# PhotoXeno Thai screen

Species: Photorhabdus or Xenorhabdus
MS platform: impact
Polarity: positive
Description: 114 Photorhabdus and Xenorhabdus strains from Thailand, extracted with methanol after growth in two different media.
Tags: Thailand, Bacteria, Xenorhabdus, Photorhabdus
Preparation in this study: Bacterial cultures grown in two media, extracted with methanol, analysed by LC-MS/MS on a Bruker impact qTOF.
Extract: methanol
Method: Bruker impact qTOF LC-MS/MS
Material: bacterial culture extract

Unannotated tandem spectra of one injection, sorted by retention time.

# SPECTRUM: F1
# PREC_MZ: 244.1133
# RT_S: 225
Product m/z	I(rel)
96.043	443
110.059	138
111.043	211
112.074	101
113.058	186
120.080	104
124.075	101
134.096	461
138.091	999
139.094	118
140.107	129
152.107	287
180.102	669
198.111	135

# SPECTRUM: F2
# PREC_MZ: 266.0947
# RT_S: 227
Product m/z	I(rel)
97.968	46
103.054	45
115.054	35
118.065	88
120.080	105
130.064	76
149.106	50
162.092	35
177.139	76
192.093	38
205.133	999
206.135	109
222.057	36
233.130	41

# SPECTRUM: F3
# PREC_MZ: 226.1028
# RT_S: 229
Product m/z	I(rel)
106.065	415
113.961	455
114.090	544
115.056	435
122.081	445
132.081	535
134.095	864
140.105	769
151.087	420
166.087	595
167.073	455
170.082	420
179.117	999
183.090	435

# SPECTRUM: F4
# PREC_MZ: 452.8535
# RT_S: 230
Product m/z	I(rel)
104.051	103
110.071	133
128.106	999
129.104	164
132.102	384
143.037	73
156.101	113
174.112	242
187.108	270
205.100	61
231.113	62
235.118	87
244.120	55
371.174	104

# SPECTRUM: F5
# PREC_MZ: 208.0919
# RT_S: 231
Product m/z	I(rel)
98.059	214
103.053	999
120.080	459
131.048	474
136.097	144
137.106	163
139.054	300
141.070	173
146.057	114
159.044	471
166.065	116
169.088	207
181.077	163
183.092	723

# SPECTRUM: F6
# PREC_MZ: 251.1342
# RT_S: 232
Product m/z	I(rel)
128.106	999
129.109	79
130.063	29
132.101	421
133.105	34
135.091	34
149.106	54
156.101	63
174.113	70
181.076	34
187.113	29
194.104	26
205.134	108
211.122	27

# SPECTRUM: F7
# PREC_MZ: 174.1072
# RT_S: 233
Product m/z	I(rel)
97.063	38
103.053	87
105.033	38
105.069	36
107.047	39
118.064	47
128.051	84
128.106	999
129.110	91
130.064	268
132.044	124
132.102	788
133.104	89
145.077	47

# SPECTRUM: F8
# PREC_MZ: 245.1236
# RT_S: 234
Product m/z	I(rel)
96.043	57
111.043	27
113.058	22
134.096	85
138.091	173
144.080	28
152.107	40
168.080	32
180.102	110
185.107	999
186.111	132
199.122	34
227.118	180
228.121	24

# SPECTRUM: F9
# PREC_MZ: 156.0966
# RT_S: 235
Product m/z	I(rel)
95.031	62
95.049	59
102.046	51
103.053	999
104.057	74
105.043	158
106.037	50
106.063	60
106.990	66
113.076	50
113.963	97
130.063	79
131.048	219
143.071	75

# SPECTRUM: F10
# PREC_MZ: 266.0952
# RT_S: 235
Product m/z	I(rel)
103.054	143
104.052	670
106.064	236
118.065	455
120.080	253
131.974	202
138.091	151
145.077	138
171.092	291
177.102	392
197.070	214
205.096	219
205.133	999
206.137	178

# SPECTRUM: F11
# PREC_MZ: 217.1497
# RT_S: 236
Product m/z	I(rel)
97.990	266
115.053	999
116.056	281
121.026	211
128.057	178
129.072	173
130.063	227
132.080	310
140.106	306
142.064	394
146.116	495
167.070	187
191.084	653
192.090	353

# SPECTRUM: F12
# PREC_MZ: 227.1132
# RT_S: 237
Product m/z	I(rel)
110.059	133
118.065	123
124.109	144
137.070	615
138.091	243
143.073	152
144.045	131
144.079	172
158.097	261
167.075	233
179.030	173
179.119	207
185.106	999
225.103	258

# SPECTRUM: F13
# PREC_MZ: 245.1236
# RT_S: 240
Product m/z	I(rel)
96.043	13
111.043	17
134.096	25
138.090	58
140.106	21
144.080	26
168.081	35
180.101	36
185.107	999
186.111	132
198.113	14
199.123	36
227.118	183
228.121	21

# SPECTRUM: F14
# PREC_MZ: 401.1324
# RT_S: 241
Product m/z	I(rel)
110.095	347
114.091	473
128.106	606
129.102	543
130.085	812
140.106	679
141.969	338
147.113	999
156.101	466
184.041	356
198.091	666
226.106	462
260.198	467
307.114	665

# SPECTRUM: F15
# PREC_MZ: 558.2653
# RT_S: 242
Product m/z	I(rel)
166.054	58
168.069	76
212.059	646
213.063	63
230.070	375
231.074	41
248.080	98
272.079	59
297.149	73
315.158	49
385.164	999
386.168	174
403.175	408
404.179	79

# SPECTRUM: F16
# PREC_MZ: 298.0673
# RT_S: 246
Product m/z	I(rel)
95.059	858
104.052	212
112.086	999
113.089	103
150.114	141
151.087	126
156.138	140
165.102	351
182.095	103
211.124	197
219.075	101
222.092	102
239.118	759
253.137	100

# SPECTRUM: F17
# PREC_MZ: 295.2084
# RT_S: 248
Product m/z	I(rel)
95.059	826
104.052	353
112.086	999
113.089	93
120.080	145
150.115	214
151.086	165
156.139	148
165.102	342
166.086	100
202.122	105
220.088	100
231.149	184
253.138	165

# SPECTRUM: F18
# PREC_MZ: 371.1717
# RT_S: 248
Product m/z	I(rel)
128.069	369
133.085	332
136.061	440
137.065	240
144.064	217
148.062	226
165.102	559
196.095	999
197.128	248
197.164	205
199.099	224
204.125	193
205.128	238
231.148	173

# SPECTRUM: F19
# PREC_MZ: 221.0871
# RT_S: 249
Product m/z	I(rel)
120.080	167
124.039	125
128.052	100
137.106	116
147.091	116
160.076	111
165.102	285
175.086	999
176.091	106
177.101	137
191.086	165
192.065	144
193.097	377
203.081	135

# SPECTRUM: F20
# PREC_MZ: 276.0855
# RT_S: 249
Product m/z	I(rel)
100.038	272
110.059	260
122.059	709
133.031	265
136.075	356
164.071	867
170.063	999
182.081	315
191.086	282
192.093	397
210.077	382
212.074	832
220.088	459
230.085	292

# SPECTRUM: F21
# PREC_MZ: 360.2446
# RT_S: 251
Product m/z	I(rel)
97.064	46
104.052	455
128.071	47
129.102	256
130.086	785
147.112	788
168.139	99
186.149	999
187.152	88
188.110	107
214.143	96
246.181	51
300.207	45
360.250	203

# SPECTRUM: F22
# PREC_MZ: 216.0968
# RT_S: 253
Product m/z	I(rel)
115.053	839
116.059	130
128.061	999
129.069	351
142.065	438
143.085	826
144.088	106
152.061	99
153.069	151
155.063	119
168.080	109
170.096	396
175.087	245
193.097	104

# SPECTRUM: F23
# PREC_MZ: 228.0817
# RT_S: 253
Product m/z	I(rel)
96.044	628
102.091	279
103.053	326
115.053	363
122.083	375
128.069	950
129.070	299
135.090	999
170.062	363
170.094	328
183.094	415
185.071	322
186.093	323
214.110	464

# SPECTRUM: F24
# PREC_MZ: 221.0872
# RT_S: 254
Product m/z	I(rel)
120.079	99
124.039	126
137.106	150
144.089	113
147.091	183
160.076	162
165.102	332
175.087	999
176.090	113
177.102	131
191.085	121
192.065	203
193.097	502
203.082	187

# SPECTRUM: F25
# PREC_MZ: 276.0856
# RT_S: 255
Product m/z	I(rel)
100.038	179
110.059	275
111.043	180
122.060	588
133.031	225
136.075	353
164.071	871
170.063	999
182.081	291
192.093	181
210.076	416
212.074	870
220.089	204
230.085	283

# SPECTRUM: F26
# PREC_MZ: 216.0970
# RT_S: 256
Product m/z	I(rel)
115.053	835
116.059	126
127.053	91
128.061	999
129.068	406
142.064	415
143.085	852
144.087	130
153.069	167
154.066	82
155.062	132
168.081	150
169.088	80
170.096	423

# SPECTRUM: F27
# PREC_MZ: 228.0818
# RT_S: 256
Product m/z	I(rel)
109.075	105
129.069	137
130.065	116
135.091	308
144.079	118
156.080	94
172.099	247
183.094	126
185.071	366
186.089	201
200.108	144
211.123	180
214.110	999
215.113	97

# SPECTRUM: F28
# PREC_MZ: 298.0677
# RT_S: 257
Product m/z	I(rel)
96.080	127
105.032	271
130.065	134
132.065	654
140.072	177
142.122	160
182.096	241
210.091	115
211.123	258
220.089	169
222.092	166
237.101	478
239.118	999
255.113	450

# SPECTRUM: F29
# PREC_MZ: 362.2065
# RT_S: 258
Product m/z	I(rel)
104.052	999
104.999	153
129.101	100
130.086	586
132.065	439
133.031	451
147.048	102
147.112	422
188.110	377
221.095	162
227.085	155
235.111	110
246.158	110
347.163	105

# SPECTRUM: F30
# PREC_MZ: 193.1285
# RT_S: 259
Product m/z	I(rel)
103.053	144
105.069	84
106.063	85
108.080	129
120.080	210
122.060	66
134.096	107
136.075	64
136.111	153
148.111	95
150.091	488
164.107	999
165.111	132
176.106	118

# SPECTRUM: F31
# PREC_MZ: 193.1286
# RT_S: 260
Product m/z	I(rel)
103.053	139
105.069	76
106.065	61
108.079	86
120.080	179
130.030	67
136.074	66
136.111	90
148.111	93
150.091	442
154.073	68
164.107	999
165.110	120
176.107	130

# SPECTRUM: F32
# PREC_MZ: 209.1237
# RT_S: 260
Product m/z	I(rel)
96.042	60
98.059	106
110.060	384
111.092	49
118.063	72
120.044	67
120.080	79
122.059	121
138.128	51
139.086	999
140.049	48
140.090	121
154.073	67
164.070	165

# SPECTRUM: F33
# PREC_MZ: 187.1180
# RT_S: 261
Product m/z	I(rel)
103.053	73
115.053	135
117.057	185
118.064	962
119.069	76
144.047	36
145.076	429
146.079	44
157.075	90
164.106	54
171.091	999
172.099	343
173.102	47
183.090	54

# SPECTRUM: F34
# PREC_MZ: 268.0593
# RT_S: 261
Product m/z	I(rel)
98.005	264
103.053	159
104.999	158
118.064	999
119.067	121
120.080	236
130.065	106
164.071	144
164.108	156
175.086	177
176.052	664
193.133	217
221.092	252
222.058	525

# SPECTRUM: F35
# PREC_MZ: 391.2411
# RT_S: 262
Product m/z	I(rel)
103.053	407
128.070	312
140.070	263
149.023	317
169.133	205
204.083	182
310.110	186
322.111	179
358.132	246
376.143	999
377.144	333
387.157	294
388.157	209
391.244	287

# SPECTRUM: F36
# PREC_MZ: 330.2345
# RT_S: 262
Product m/z	I(rel)
95.059	308
104.051	341
112.086	336
130.086	136
132.065	285
147.112	163
151.087	137
156.138	201
165.102	999
166.108	99
195.078	112
267.149	307
283.144	440
284.146	118

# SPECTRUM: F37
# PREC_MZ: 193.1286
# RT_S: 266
Product m/z	I(rel)
106.064	73
108.079	46
120.080	100
122.059	57
134.096	45
136.074	51
136.112	120
148.111	75
150.091	440
151.122	58
154.073	47
164.107	999
165.109	94
176.107	136

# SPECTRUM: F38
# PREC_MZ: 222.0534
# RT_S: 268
Product m/z	I(rel)
96.080	272
103.053	390
104.051	479
108.067	511
108.080	329
118.063	474
120.081	282
130.066	336
133.032	452
135.091	366
177.138	670
179.118	609
191.085	999
192.093	410

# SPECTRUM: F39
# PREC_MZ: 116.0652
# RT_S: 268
Product m/z	I(rel)
95.047	587
102.044	279
103.010	93
103.053	999
104.057	110
105.043	378

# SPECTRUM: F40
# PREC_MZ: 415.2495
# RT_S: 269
Product m/z	I(rel)
103.053	15
120.080	999
121.083	87
131.049	14
149.059	20
162.091	260
163.094	26
166.086	460
167.089	42
190.086	30
208.097	140
209.100	16

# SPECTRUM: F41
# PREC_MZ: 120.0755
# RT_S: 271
Product m/z	I(rel)
95.047	75
102.045	131
103.053	999
104.055	98
105.043	303
106.050	16
117.056	49
118.065	83

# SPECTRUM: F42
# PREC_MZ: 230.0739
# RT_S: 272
Product m/z	I(rel)
95.084	300
97.990	125
103.053	166
110.059	118
110.095	231
120.079	222
123.091	350
124.099	210
130.065	93
138.091	999
166.087	263
184.098	116
201.138	138
214.090	186

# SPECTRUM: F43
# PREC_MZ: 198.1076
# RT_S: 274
Product m/z	I(rel)
96.043	523
96.080	77
98.057	123
120.080	136
124.111	111
134.095	72
138.091	999
139.092	83
151.087	264
154.072	226
180.102	100
180.126	95
195.149	310
196.148	74

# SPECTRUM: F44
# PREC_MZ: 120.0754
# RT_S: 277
Product m/z	I(rel)
95.048	63
96.052	18
101.037	17
102.045	135
103.028	29
103.053	999
104.055	76
105.045	110
107.917	12
117.058	55
118.064	37
120.079	191

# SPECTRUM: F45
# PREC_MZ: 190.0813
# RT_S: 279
Product m/z	I(rel)
103.053	372
115.054	57
116.049	74
118.065	53
120.080	999
121.077	73
135.042	50
135.090	142
143.076	47
144.080	93
149.106	59
163.086	92
164.108	89
172.039	144

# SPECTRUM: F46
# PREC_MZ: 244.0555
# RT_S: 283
Product m/z	I(rel)
105.032	128
115.053	409
120.081	38
127.053	149
128.050	76
142.065	133
152.049	288
154.065	415
155.061	233
170.059	218
180.046	211
198.055	999
199.058	120
216.066	73

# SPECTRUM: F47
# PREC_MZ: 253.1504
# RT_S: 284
Product m/z	I(rel)
108.080	50
139.086	87
147.091	55
154.064	97
155.072	124
161.108	48
183.091	634
191.117	177
205.133	256
206.136	48
211.123	999
212.126	60
235.107	53
239.118	56

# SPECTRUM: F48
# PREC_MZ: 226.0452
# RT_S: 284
Product m/z	I(rel)
108.082	364
114.053	452
115.053	999
118.064	469
127.053	387
128.060	329
130.064	498
140.106	791
142.063	345
152.048	332
155.061	527
181.096	381
197.105	742
208.095	394

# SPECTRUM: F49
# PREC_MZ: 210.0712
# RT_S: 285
Product m/z	I(rel)
98.058	30
103.053	285
104.056	27
107.048	29
118.065	22
120.080	999
121.082	106
123.090	21
130.065	37
148.076	20
154.067	27
155.071	22
163.124	49
166.087	25

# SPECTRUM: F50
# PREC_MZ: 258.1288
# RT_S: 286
Product m/z	I(rel)
96.043	187
111.043	93
113.059	115
128.069	101
148.111	131
152.106	380
155.072	122
183.091	610
184.095	88
191.118	98
194.117	258
210.076	93
211.123	999
212.126	208

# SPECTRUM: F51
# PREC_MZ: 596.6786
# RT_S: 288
Product m/z	I(rel)
132.065	41
141.104	35
147.112	35
169.097	190
189.124	40
257.129	57
258.135	41
268.165	102
335.121	78
337.173	999
338.177	190
344.218	44
344.255	62
596.683	822

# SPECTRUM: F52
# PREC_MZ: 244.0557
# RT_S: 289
Product m/z	I(rel)
115.053	562
118.064	212
130.065	257
132.080	265
142.065	270
146.060	356
152.049	246
154.064	358
155.060	266
159.092	454
170.060	369
180.046	206
188.070	274
198.055	999

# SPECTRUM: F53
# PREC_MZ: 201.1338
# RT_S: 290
Product m/z	I(rel)
115.053	59
117.056	129
118.064	409
119.069	32
130.064	51
132.081	67
145.076	165
152.049	48
154.066	68
155.062	43
159.091	64
171.091	999
172.098	356
173.103	68

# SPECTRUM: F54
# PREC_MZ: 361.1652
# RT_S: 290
Product m/z	I(rel)
95.059	297
96.080	45
104.052	200
112.086	554
114.090	52
120.080	999
121.082	64
130.086	367
147.112	218
190.122	215
192.097	53
220.088	53
236.127	75
359.163	59

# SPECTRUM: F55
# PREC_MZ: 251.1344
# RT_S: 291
Product m/z	I(rel)
115.054	139
117.056	101
118.064	241
130.064	418
132.080	300
142.064	210
143.072	110
144.079	135
146.060	276
159.091	477
160.095	123
170.060	177
188.070	291
191.118	999

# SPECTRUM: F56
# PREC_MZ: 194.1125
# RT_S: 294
Product m/z	I(rel)
98.059	582
103.052	358
105.068	364
115.053	999
120.080	470
124.111	486
135.042	439
148.112	324
152.106	333
153.058	339
154.071	352
164.107	539
181.019	380
192.092	320

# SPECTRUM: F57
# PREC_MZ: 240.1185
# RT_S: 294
Product m/z	I(rel)
105.033	144
115.054	441
120.080	48
127.053	139
128.050	74
142.065	147
152.049	294
154.064	435
155.060	253
170.060	244
180.046	137
198.055	999
199.057	92
216.065	78

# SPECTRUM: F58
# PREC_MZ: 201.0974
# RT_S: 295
Product m/z	I(rel)
112.021	217
115.053	367
118.065	263
127.055	173
130.064	176
132.080	200
138.001	680
140.016	820
153.024	195
154.064	493
155.061	213
156.010	233
159.091	158
186.004	999

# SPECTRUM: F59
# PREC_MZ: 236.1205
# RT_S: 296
Product m/z	I(rel)
103.020	419
103.053	174
105.030	134
112.075	231
115.053	158
117.058	134
118.063	164
120.080	526
128.049	170
137.022	129
137.070	999
144.044	275
188.112	201
191.155	134

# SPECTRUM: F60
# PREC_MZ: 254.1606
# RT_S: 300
Product m/z	I(rel)
95.058	128
96.043	192
110.059	194
111.043	659
128.070	137
129.054	472
137.070	999
138.055	144
138.074	94
152.107	375
163.087	94
194.118	112
207.149	121
212.128	185
